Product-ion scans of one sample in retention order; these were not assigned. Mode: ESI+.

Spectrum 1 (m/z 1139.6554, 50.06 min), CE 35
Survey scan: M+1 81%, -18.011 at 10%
           m/z  интенсивность
-----------------------------
     1010.5848              4
     1053.6266              3
     1081.6035            100
     1111.6431              3
     1121.6060             38

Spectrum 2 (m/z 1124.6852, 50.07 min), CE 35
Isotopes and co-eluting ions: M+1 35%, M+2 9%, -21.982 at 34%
           m/z  интенсивность
-----------------------------
      863.4956              2
      994.6504              6
      995.6930              8
     1037.6960              2
     1038.6334              4
     1065.6541             77
     1066.6497            100
     1095.6392              3
     1096.8018              4
     1105.6409             19
     1106.6252             28

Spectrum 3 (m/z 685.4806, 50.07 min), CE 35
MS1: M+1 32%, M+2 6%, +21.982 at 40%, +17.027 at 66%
           m/z  интенсивность
-----------------------------
      313.3589             20
      317.0732             63
      333.2065             28
      352.3423             75
      379.3647             32
      391.2651             56
      420.2164              6
      521.4147             55
      522.1220             21
      523.2548             13
      556.3087             16
      559.0615             74
      573.6088            100
      587.2270             45
      597.4115             41
      625.3244             19
      626.3391             58
      642.2208             92
      657.2548             79
      658.2795              9
      666.5964             13
      667.4975             89

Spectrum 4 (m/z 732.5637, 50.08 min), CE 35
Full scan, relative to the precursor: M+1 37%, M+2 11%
           m/z  интенсивность
-----------------------------
      507.4561              2
      546.6932              3
      552.0047              3
      552.6080              9
      570.3252            100
      575.5627             13
      611.2630              3
      620.5192             15
      714.7214             10

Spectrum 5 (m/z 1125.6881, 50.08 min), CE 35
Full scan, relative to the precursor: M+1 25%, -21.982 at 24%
           m/z  интенсивность
-----------------------------
      864.6189              2
      900.5511              2
      995.6478              6
      996.6926              7
     1038.5669              3
     1039.5560              4
     1065.8025              8
     1066.6575             83
     1067.6083            100
     1096.6218              4
     1097.6277              4
     1106.6088             21
     1107.6555             30

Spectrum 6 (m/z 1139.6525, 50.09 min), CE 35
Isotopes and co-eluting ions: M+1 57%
           m/z  интенсивность
-----------------------------
     1010.5016              4
     1053.6421              2
     1081.5515            100
     1082.3715              2
     1111.6624              3
     1121.6052             39

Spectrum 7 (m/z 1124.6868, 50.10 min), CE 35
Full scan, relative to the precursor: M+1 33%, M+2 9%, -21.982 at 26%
           m/z  интенсивность
-----------------------------
      863.4895              2
      994.6680              6
      995.6073              6
     1037.6754              3
     1038.6484              3
     1065.6799            100
     1066.6321             99
     1095.6113              4
     1096.6853              4
     1105.6426             22
     1106.6138             24

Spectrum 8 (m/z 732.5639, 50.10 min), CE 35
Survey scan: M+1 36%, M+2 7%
           m/z  интенсивность
-----------------------------
      552.5241             13
      570.3331            100
      575.4822              9
      611.2635              3
      620.5124              8
      688.5129              2
      714.7763              6

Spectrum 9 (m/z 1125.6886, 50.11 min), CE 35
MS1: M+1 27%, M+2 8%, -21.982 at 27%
           m/z  интенсивность
-----------------------------
      995.6135              7
      996.5494              5
     1038.6643              3
     1039.7190              3
     1066.5891            100
     1067.6331             72
     1096.6465              3
     1097.6680              4
     1106.6343             25
     1107.6641             21

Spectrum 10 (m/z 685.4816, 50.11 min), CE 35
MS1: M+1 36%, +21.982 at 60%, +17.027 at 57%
           m/z  интенсивность
-----------------------------
      314.3327             14
      317.3599             10
      350.0366              9
      390.2245             11
      405.3353             19
      425.7130             14
      480.2766             13
      485.3377              8
      488.3707             16
      499.4094             27
      518.2390              9
      549.5834              8
      553.5029             21
      573.0648             93
      573.7626              6
      579.4639             14
      587.5648             34
      605.7703             24
      611.6472             32
      625.7493             35
      626.5912             22
      627.5839             28
      644.0639            100
      657.3627             15
      666.5550             11
      669.1035             31

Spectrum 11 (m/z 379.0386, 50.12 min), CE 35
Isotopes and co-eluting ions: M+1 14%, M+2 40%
           m/z  интенсивность
-----------------------------
      310.0430             41
      310.9612            100

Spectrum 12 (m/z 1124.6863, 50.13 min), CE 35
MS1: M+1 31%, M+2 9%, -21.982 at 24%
           m/z  интенсивность
-----------------------------
      864.5216              2
      994.6919              6
      995.5750              7
     1037.7300              2
     1038.6870              4
     1065.6387             55
     1066.6050            100
     1095.6652              3
     1096.7079              3
     1105.6719             12
     1106.6580             25

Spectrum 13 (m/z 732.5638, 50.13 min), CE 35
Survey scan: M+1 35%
           m/z  интенсивность
-----------------------------
      552.4223              8
      570.4499            100
      575.4275             10
      620.4536              9
      714.4046              4
      715.2861              2

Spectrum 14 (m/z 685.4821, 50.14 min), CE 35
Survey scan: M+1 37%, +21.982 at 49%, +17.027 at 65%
           m/z  интенсивность
-----------------------------
      242.9080             18
      249.2970             15
      262.2268              9
      308.8566             18
      373.2141             62
      410.9515             32
      424.9429             50
      435.1757             11
      437.4002              9
      457.3702             12
      473.3456             83
      488.3925             11
      510.4319              8
      551.6799             39
      573.5656             95
      605.0591             90
      611.2858             11
      624.9401             18
      625.6860             64
      626.4090             18
      641.2690             22
      649.0375             75
      653.3452             26
      666.3432             68
      667.4290            100

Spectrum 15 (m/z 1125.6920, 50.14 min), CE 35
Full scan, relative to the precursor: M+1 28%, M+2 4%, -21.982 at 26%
           m/z  интенсивность
-----------------------------
      864.5267              2
      995.6779              6
      996.6277              6
     1038.5144              3
     1039.6082              4
     1066.6346             83
     1067.6279            100
     1096.5947              2
     1097.7933              4
     1106.6010             17
     1107.6946             28

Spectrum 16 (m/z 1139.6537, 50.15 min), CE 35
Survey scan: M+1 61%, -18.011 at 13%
           m/z  интенсивность
-----------------------------
     1010.5042              4
     1053.5439              2
     1081.0339              9
     1081.6597            100
     1111.6968              3
     1121.0127              3
     1121.6473             36

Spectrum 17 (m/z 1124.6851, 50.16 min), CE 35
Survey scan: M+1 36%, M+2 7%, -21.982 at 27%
           m/z  интенсивность
-----------------------------
      863.5284              2
      994.5985              7
      995.7224              6
     1037.6311              3
     1038.5962              4
     1061.6560              2
     1065.7097            100
     1066.6301             96
     1095.6514              4
     1096.7535              3
     1105.7083             23
     1106.6641             25

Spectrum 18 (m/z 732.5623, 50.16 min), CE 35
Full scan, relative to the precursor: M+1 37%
           m/z  интенсивность
-----------------------------
      534.4213              2
      552.4724             11
      570.3260            100
      575.5589              3
      611.2081              2
      620.5057              7
      714.4720              3

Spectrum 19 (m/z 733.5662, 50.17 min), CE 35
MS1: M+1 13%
           m/z  интенсивность
-----------------------------
      329.3508              2
      385.6865              3
      453.1863              5
      471.2410              4
      473.2894              3
      553.5649              3
      570.6669             18
      571.4478             54
      576.0804              3
      577.5832              2
      598.9062              5
      599.6020              4
      604.1580              3
      612.0058              4
      621.4095            100
      646.4247              3
      705.2821              2
      715.5289              5
      716.3927              6

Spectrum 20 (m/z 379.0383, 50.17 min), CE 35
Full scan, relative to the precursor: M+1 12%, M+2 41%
           m/z  интенсивность
-----------------------------
      309.9799             29
      310.9987            100

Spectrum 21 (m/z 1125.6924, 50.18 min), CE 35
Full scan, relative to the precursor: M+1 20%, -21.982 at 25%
           m/z  интенсивность
-----------------------------
      864.5100              2
      995.6392              6
      996.6445              6
     1038.6260              3
     1039.6147              3
     1066.6318             86
     1067.6394            100
     1096.6589              3
     1097.7439              4
     1106.5959             19
     1107.6453             26

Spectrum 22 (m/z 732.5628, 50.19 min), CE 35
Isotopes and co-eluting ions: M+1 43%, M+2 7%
           m/z  интенсивность
-----------------------------
      552.4053              9
      570.3775            100
      574.3311              2
      575.5273              5
      620.3973              3
      714.3626              4

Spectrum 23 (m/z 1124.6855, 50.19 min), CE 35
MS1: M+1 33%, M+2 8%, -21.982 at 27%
           m/z  интенсивность
-----------------------------
      882.5314              2
      994.4795              5
      995.5870              7
     1037.7251              2
     1038.6711              5
     1065.6195             60
     1066.6118            100
     1095.5808              2
     1096.7032              5
     1105.6295             13
     1106.6456             27

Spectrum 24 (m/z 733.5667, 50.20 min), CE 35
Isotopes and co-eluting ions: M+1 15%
           m/z  интенсивность
-----------------------------
      453.0496              4
      469.2465              5
      484.7159              3
      499.3998              2
      553.5329             10
      570.3324              7
      571.3936             58
      576.5220              5
      599.4976              5
      621.4052            100
      686.7798              3
      715.4031              4

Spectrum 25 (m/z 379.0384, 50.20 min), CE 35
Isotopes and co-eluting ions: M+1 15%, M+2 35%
           m/z  интенсивность
-----------------------------
      310.1304             40
      311.0319            100

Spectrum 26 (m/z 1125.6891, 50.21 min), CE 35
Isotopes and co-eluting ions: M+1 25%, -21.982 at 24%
           m/z  интенсивность
-----------------------------
      995.6855              8
      996.7087              7
     1038.6815              2
     1039.6367              4
     1062.9130              2
     1065.7561              9
     1066.6580             87
     1067.6147            100
     1096.6260              3
     1097.7212              3
     1106.6353             16
     1107.6857             26

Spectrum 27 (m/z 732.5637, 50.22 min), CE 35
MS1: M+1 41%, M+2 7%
           m/z  интенсивность
-----------------------------
      552.4434             12
      570.4077            100
      575.4955              4
      620.2656              3
      714.6193              3

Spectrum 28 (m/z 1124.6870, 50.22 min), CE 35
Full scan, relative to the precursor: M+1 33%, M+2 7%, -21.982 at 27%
           m/z  интенсивность
-----------------------------
      863.5166              2
      994.5831              8
      995.6428              6
     1037.7046              4
     1038.7026              3
     1065.6553            100
     1066.6448             81
     1095.5781              4
     1096.7048              4
     1105.6953             25
     1106.6365             21

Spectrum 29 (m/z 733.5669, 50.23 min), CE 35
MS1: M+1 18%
           m/z  интенсивность
-----------------------------
      215.1700              2
      405.1987              3
      453.4553              5
      476.3195              2
      522.4805              2
      553.3609             12
      565.4251              2
      570.4022             13
      571.4609             79
      576.1495             11
      576.9022              3
      599.5574              4
      611.7380              2
      620.1249              3
      621.4107            100
      631.4300              2
      697.3897              4
      715.3758              4

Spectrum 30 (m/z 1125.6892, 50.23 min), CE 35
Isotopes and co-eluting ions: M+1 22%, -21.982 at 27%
           m/z  интенсивность
-----------------------------
      864.5328              2
      995.6311              5
      996.6648              7
     1038.7008              3
     1039.6287              4
     1065.9363             16
     1066.6453             89
     1067.5979            100
     1096.5623              3
     1097.6279              4
     1106.6384             23
     1107.6477             26

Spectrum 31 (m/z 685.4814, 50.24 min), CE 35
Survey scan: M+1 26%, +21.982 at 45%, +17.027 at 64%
           m/z  интенсивность
-----------------------------
      263.9790             63
      341.3452             60
      372.9036             24
      419.2916             46
      425.2354             57
      426.3619             98
      446.1706             91
      460.6514             29
      474.5375             60
      491.3751             40
      505.4536             34
      573.6124            100
      587.3646             31
      597.3493             12
      625.6089             23
      626.3879             41
      628.7747             17
      641.5380             21
      657.3699             62
      658.0789             96
      666.7361             36
      667.5638             63
      669.5831             54
      670.4680             55

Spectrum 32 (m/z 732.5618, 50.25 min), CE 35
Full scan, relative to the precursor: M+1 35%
           m/z  интенсивность
-----------------------------
      552.3912             11
      570.3781            100
      620.4551              4
      714.4822              3

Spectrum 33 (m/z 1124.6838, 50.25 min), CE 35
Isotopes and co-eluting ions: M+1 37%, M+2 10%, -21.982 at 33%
           m/z  интенсивность
-----------------------------
      863.5431              2
      864.5809              2
      898.5128              2
      994.5839              7
      995.7283              6
     1037.6532              4
     1038.6304              4
     1065.6786            100
     1066.6344             88
     1095.6106              3
     1096.7266              3
     1105.6672             24
     1106.7120             21

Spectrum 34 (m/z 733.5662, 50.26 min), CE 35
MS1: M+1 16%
           m/z  интенсивность
-----------------------------
      451.4619              2
      453.0837              7
      455.3228              3
      478.4221              2
      553.3546              7
      571.2377            100
      572.0906              4
      576.4597             11
      599.4598              3
      621.4315             96
      635.4186              7
      660.7433              2
      715.0075              5

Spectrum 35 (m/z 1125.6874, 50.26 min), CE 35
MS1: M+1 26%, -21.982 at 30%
           m/z  интенсивность
-----------------------------
      995.6553              6
      996.6140              5
     1038.6184              3
     1039.6388              3
     1066.6060            100
     1067.6317             87
     1096.6838              2
     1097.7053              3
     1106.6417             22
     1107.6523             23

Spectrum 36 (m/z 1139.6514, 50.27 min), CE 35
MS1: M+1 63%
           m/z  интенсивность
-----------------------------
     1010.5482              5
     1053.5703              2
     1081.5745            100
     1111.6084              3
     1121.6265             36

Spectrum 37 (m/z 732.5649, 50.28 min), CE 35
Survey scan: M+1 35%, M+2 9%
           m/z  интенсивность
-----------------------------
      552.4632              6
      570.3998            100
      575.2772              3
      620.4717              3

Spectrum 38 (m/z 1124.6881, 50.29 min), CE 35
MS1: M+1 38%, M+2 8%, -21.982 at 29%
           m/z  интенсивность
-----------------------------
      863.3695              2
      994.5619              7
      995.7006              6
     1037.7019              4
     1038.6875              3
     1065.6675            100
     1066.6482             86
     1095.5354              4
     1096.7285              3
     1105.6216             23
     1106.6501             22

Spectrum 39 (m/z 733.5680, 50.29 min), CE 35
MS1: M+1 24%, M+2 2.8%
           m/z  интенсивность
-----------------------------
      252.3065              2
      419.1044              3
      453.1494              3
      552.6058              2
      553.5939              9
      563.0589              2
      570.1296              7
      571.3720            100
      572.0983              3
      574.3159              3
      576.6719              7
      597.6712              3
      599.0350              5
      599.6351             13
      612.0410              4
      621.4705             91
      635.2214              5
      655.3494              2
      697.5714              3
      715.7502              3
      716.4889              5

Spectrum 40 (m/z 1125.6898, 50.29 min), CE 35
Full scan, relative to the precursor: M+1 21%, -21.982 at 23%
           m/z  интенсивность
-----------------------------
      864.5756              2
      995.6514              7
      996.6239              7
     1038.6729              3
     1039.6326              4
     1066.6333            100
     1067.6462             87
     1096.6914              3
     1097.6753              3
     1106.6942             21
     1107.6699             25

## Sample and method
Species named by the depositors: Brassica oleracea var. capitata
Acquired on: LTQ-FT (Thermo Fisher Scientific)
This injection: organism: Brassica oleracea var. capitata; cultivar: Hatukoi; tissue: leaf
Title: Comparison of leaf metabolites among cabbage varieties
